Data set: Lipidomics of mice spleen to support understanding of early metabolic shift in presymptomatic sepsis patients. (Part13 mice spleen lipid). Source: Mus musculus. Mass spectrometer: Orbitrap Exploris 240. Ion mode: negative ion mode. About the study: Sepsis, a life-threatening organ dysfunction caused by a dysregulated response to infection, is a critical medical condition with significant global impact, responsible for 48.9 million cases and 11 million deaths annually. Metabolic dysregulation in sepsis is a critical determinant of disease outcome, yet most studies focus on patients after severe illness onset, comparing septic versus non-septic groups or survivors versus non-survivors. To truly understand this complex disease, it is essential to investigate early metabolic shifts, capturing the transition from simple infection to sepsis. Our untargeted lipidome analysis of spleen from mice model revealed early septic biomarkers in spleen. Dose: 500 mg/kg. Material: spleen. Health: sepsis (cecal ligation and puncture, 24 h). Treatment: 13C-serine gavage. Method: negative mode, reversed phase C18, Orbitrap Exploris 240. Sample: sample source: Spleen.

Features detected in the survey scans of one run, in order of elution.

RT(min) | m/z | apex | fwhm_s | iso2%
13.44 | 1019.221 | 1.0e6 | 3 | 78
13.44 | 743.139 | 7.7e5 | 3 | -
13.44 | 249.978 | 3.8e5 | 19 | -
13.44 | 491.359 | 2.2e5 | 21 | -
13.46 | 995.260 | 1.3e6 | 3 | 90
13.46 | 1017.196 | 1.1e6 | 7 | -
13.46 | 818.628 | 6.9e5 | 8 | -
13.46 | 1178.777 | 3.6e5 | 3 | -
13.47 | 910.654 | 5.0e5 | 5 | -
13.48 | 692.340 | 6.6e5 | 4 | -
13.48 | 310.931 | 3.2e5 | 10 | -
13.48 | 844.644 | 2.6e5 | 6 | -
13.49 | 1033.184 | 1.5e6 | 3 | 62
13.49 | 1024.177 | 9.5e5 | 5 | -
13.49 | 973.189 | 4.5e5 | 3 | -
13.49 | 702.544 | 3.4e5 | 4 | -
13.49 | 1125.176 | 3.0e5 | 5 | 87
13.49 | 1326.199 | 2.4e5 | 7 | -
13.50 | 1111.118 | 1.5e6 | 4 | 37
13.50 | 1151.189 | 1.4e6 | 12 | -
13.50 | 1110.117 | 1.3e6 | 4 | -
13.50 | 1090.060 | 1.2e6 | 5 | -
13.50 | 806.104 | 1.1e6 | 4 | -
13.50 | 1037.196 | 9.9e5 | 4 | 75
13.50 | 1206.099 | 6.5e5 | 4 | 52
13.50 | 1101.176 | 6.4e5 | 4 | -
13.50 | 1215.136 | 6.1e5 | 4 | 64
13.50 | 242.943 | 5.8e5 | 22 | -
13.50 | 1057.090 | 5.2e5 | 4 | -
13.50 | 1204.100 | 4.6e5 | 3 | -
13.50 | 1056.091 | 3.8e5 | 7 | -
13.50 | 1185.181 | 3.6e5 | 3 | 83
13.50 | 378.918 | 3.3e5 | 21 | -
13.50 | 1042.192 | 2.7e5 | 6 | -
13.50 | 1134.134 | 2.4e5 | 5 | -
13.50 | 231.932 | 2.3e5 | 7 | -
13.50 | 1242.075 | 2.1e5 | 13 | -
13.50 | 1116.142 | 1.9e5 | 6 | -
13.50 | 624.557 | 1.8e5 | 3 | -
13.51 | 1214.153 | 5.3e5 | 20 | -
13.51 | 1103.167 | 3.4e5 | 7 | -
13.51 | 1055.092 | 3.3e5 | 5 | -
13.51 | 1010.132 | 2.7e5 | 7 | -
13.51 | 1176.104 | 1.9e5 | 3 | -
13.51 | 227.495 | 1.7e5 | 5 | -
13.52 | 1265.229 | 4.0e5 | 8 | -
13.52 | 894.659 | 3.9e5 | 5 | -
13.52 | 848.578 | 3.0e5 | 3 | -
13.52 | 1183.199 | 2.8e5 | 5 | -
13.52 | 1429.119 | 2.3e5 | 6 | -
13.52 | 1381.220 | 2.3e5 | 7 | -
13.52 | 1312.071 | 1.9e5 | 6 | -
13.53 | 1032.092 | 8.5e5 | 3 | -
13.53 | 1031.094 | 4.6e5 | 3 | -
13.54 | 833.188 | 7.6e5 | 4 | -
13.54 | 834.189 | 6.8e5 | 3 | -
13.54 | 1266.228 | 6.2e5 | 5 | -
13.54 | 835.188 | 6.0e5 | 3 | -
13.54 | 1034.091 | 4.6e5 | 3 | -
13.54 | 1051.152 | 3.3e5 | 3 | -
13.54 | 1278.104 | 3.2e5 | 3 | -
13.55 | 796.546 | 4.7e5 | 5 | -
13.55 | 868.644 | 4.7e5 | 5 | -
13.55 | 1279.101 | 4.5e5 | 3 | -
13.55 | 840.656 | 4.4e5 | 4 | -
13.55 | 235.926 | 3.6e5 | 21 | -
13.55 | 849.110 | 2.5e5 | 5 | -
13.55 | 248.961 | 2.5e5 | 10 | -
13.55 | 864.535 | 2.2e5 | 3 | -
13.56 | 1120.141 | 1.2e6 | 3 | -
13.56 | 1128.173 | 8.0e5 | 3 | -
13.56 | 1118.143 | 7.4e5 | 2 | -
13.56 | 1113.246 | 5.2e5 | 3 | -
13.58 | 949.164 | 9.1e5 | 4 | -
13.58 | 1130.174 | 8.4e5 | 3 | -
13.58 | 872.683 | 4.8e5 | 3 | -
13.58 | 1040.207 | 4.4e5 | 3 | -
13.59 | 921.150 | 9.8e5 | 3 | 79
13.59 | 1071.167 | 9.5e5 | 7 | 94
13.59 | 935.202 | 5.8e5 | 2 | -
13.60 | 804.591 | 1.4e6 | 5 | -
13.60 | 847.646 | 1.2e6 | 5 | -
13.60 | 1075.167 | 5.2e5 | 5 | -
13.60 | 1055.619 | 4.4e5 | 5 | -
13.60 | 567.088 | 3.1e5 | 8 | -
13.61 | 822.601 | 1.2e6 | 4 | -
13.61 | 993.649 | 1.1e6 | 7 | -
13.61 | 1016.725 | 9.8e5 | 4 | -
13.61 | 987.632 | 8.4e5 | 5 | -
13.61 | 874.665 | 6.3e5 | 5 | -
13.61 | 1221.183 | 6.2e5 | 5 | -
13.61 | 1325.196 | 5.7e5 | 8 | -
13.61 | 846.563 | 5.6e5 | 5 | -
13.61 | 909.638 | 4.8e5 | 5 | -
13.61 | 1301.170 | 4.7e5 | 3 | -
13.61 | 915.631 | 4.5e5 | 5 | -
13.61 | 941.635 | 4.4e5 | 5 | -
13.61 | 937.109 | 4.3e5 | 8 | -
13.62 | 877.213 | 1.5e6 | 3 | 50
13.62 | 1174.464 | 1.2e6 | 3 | -
